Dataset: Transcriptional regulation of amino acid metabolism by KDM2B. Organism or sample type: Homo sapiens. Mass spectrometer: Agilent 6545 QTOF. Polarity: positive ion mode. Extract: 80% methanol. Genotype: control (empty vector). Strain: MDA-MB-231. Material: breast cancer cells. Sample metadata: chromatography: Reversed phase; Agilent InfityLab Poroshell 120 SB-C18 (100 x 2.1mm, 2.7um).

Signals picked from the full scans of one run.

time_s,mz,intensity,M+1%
853,280.188,2.1e5,-
853,318.300,2.0e5,27
854,111.117,5.1e5,-
854,217.179,3.9e5,-
854,177.054,3.0e5,-
854,296.185,2.2e5,-
855,488.300,8.5e5,33
855,490.278,6.9e5,29
855,486.264,3.6e5,31
855,502.278,3.6e5,46
855,281.138,2.6e5,-
855,476.244,2.5e5,30
855,458.233,2.4e5,24
855,474.284,1.7e5,-
855,446.252,1.7e5,-
855,437.193,1.6e5,-
856,135.080,4.7e5,-
856,252.172,2.2e5,-
856,165.091,1.6e5,-
857,219.174,1.9e5,-
857,289.237,1.7e5,-
858,287.139,5.0e5,-
858,304.167,3.0e5,-
858,220.146,2.1e5,-
859,236.073,4.9e5,-
861,309.091,1.9e5,-
861,256.227,1.6e5,-
862,163.976,3.9e5,-
862,414.285,2.0e5,-
862,267.194,2.2e5,-
862,237.184,1.8e5,-
863,322.164,2.7e5,-
864,359.242,2.2e5,-
865,288.289,4.3e5,-
865,321.111,1.6e5,-
866,392.253,6.4e5,23
866,409.280,5.9e5,19
866,437.312,1.8e5,27
867,260.185,3.5e5,-
867,229.143,3.1e5,-
867,338.232,3.0e5,18
867,426.320,2.4e5,-
867,287.221,3.4e5,-
868,213.184,3.2e5,-
869,288.195,2.2e5,-
869,215.164,2.1e5,-
869,225.196,7.5e5,-
869,202.180,2.8e5,-
869,183.174,1.6e5,-
870,185.153,5.2e5,-
870,317.279,4.7e5,-
870,167.143,2.6e5,-
870,229.179,1.8e5,-
870,127.039,1.6e5,-
871,254.211,7.6e5,-
871,111.080,1.7e5,-
871,114.055,2.7e5,-
871,231.138,2.1e5,-
871,348.238,1.9e5,-
873,325.200,1.5e6,20
873,370.258,2.5e5,-
873,407.111,2.1e5,-
873,94.065,2.1e5,-
874,227.200,2.0e5,-
874,437.030,3.6e5,25
874,350.077,2.7e5,-
874,233.153,1.9e5,-
875,191.179,1.8e5,-
875,153.127,1.7e5,-
876,271.226,4.3e5,-
876,375.300,3.3e5,-
876,478.264,3.3e5,25
876,302.269,1.7e5,-
876,310.201,1.3e6,16
876,265.179,2.7e5,-
877,259.189,3.3e5,-
877,443.111,2.8e5,31
877,282.206,2.5e5,-
877,245.174,2.5e5,-
877,338.232,1.7e5,-
878,286.237,1.7e5,-
879,154.049,1.8e5,-
879,183.174,1.6e5,-
879,261.180,3.1e5,-
879,239.211,2.3e5,-
879,227.211,2.0e5,-
880,210.185,2.2e5,-
881,256.227,3.4e5,-
881,221.153,1.6e5,-
881,336.105,3.0e5,-
882,233.189,1.0e6,15
882,442.278,6.1e5,24
882,309.206,5.1e5,-
882,399.122,3.6e5,24
882,326.232,1.6e5,-
883,181.038,7.0e5,-
883,355.150,5.3e5,18
883,449.912,5.3e5,-
883,451.907,1.9e5,-
883,372.176,1.8e5,-
883,475.946,1.6e5,-
883,430.887,7.5e5,10
883,447.914,6.8e5,-
883,428.890,4.0e5,-
883,445.918,3.3e5,-
883,434.881,2.2e5,-
883,267.268,2.0e5,-
884,243.195,1.0e6,-
884,257.211,1.0e6,-
884,220.205,4.5e5,-
884,236.221,3.4e5,-
884,219.195,3.3e5,-
884,255.195,1.6e5,-
884,279.231,1.6e5,-
885,260.164,8.9e5,15
885,311.232,3.3e5,-
886,191.179,2.0e5,-
886,153.127,1.9e5,-
886,209.190,1.7e5,-
886,295.226,1.7e5,-
886,239.163,3.3e5,-
887,197.189,1.7e5,-
888,271.132,8.3e5,-
888,294.206,8.2e5,-
888,285.205,4.2e5,-
888,289.085,2.8e5,-
888,299.221,2.7e5,-
888,302.232,2.6e5,-
888,221.116,2.6e5,-
888,322.237,2.0e5,-
888,262.200,4.7e5,-
889,376.269,5.3e5,18
889,267.194,4.5e5,-
889,310.201,3.8e5,-
889,260.221,2.9e5,-
889,359.242,2.6e5,-
890,211.169,4.8e5,17
890,320.242,2.6e5,-
890,274.273,2.4e5,-
890,269.258,4.1e5,18
890,306.162,1.7e5,-
891,335.196,2.9e5,25
891,352.222,2.2e5,-
891,272.258,2.0e5,-
892,483.142,1.3e6,33
892,287.221,5.5e5,-
892,276.216,5.1e5,-
892,273.205,2.5e5,-
893,259.190,2.1e5,-
893,324.216,1.7e5,-
893,322.201,2.0e5,-
894,297.242,3.7e5,18
896,291.195,3.1e5,-
896,302.138,1.7e5,-
897,354.284,5.2e5,20
897,209.153,1.9e5,-
898,272.221,2.3e5,-
899,421.127,3.9e5,29
900,302.305,1.2e6,18
900,240.231,4.6e5,-
900,283.274,4.3e5,-
900,161.096,1.5e6,13
900,203.106,1.1e6,15
900,294.206,1.0e6,-
900,221.116,7.9e5,16
900,322.237,3.9e5,18
900,297.289,3.9e5,-
900,238.143,3.1e5,-
901,239.211,9.2e5,-
901,293.173,4.8e5,-
901,269.211,4.4e5,-
901,310.201,2.7e5,-
902,344.104,1.1e6,16
902,372.136,8.8e5,20
902,313.236,3.8e5,20
902,400.167,2.1e5,-
902,186.185,1.5e6,-
902,358.294,1.8e5,-
904,166.985,6.3e5,-
904,270.242,4.9e5,-
904,305.174,8.0e5,19
905,242.283,1.4e6,-
905,470.274,1.2e6,27
905,322.201,3.9e5,27
905,163.132,2.0e5,-
905,350.231,1.6e5,-
906,269.258,1.5e6,-
906,234.161,7.9e5,-
906,404.264,3.2e5,-
906,336.105,2.2e5,-
906,329.153,2.0e5,-
906,301.176,8.4e5,18
906,365.140,5.5e5,19
906,620.364,3.3e5,38
906,310.237,2.4e5,-
906,363.147,1.7e5,-
907,298.346,1.5e6,21
907,379.120,3.1e5,-
909,318.300,6.9e5,-
909,485.123,2.7e5,-
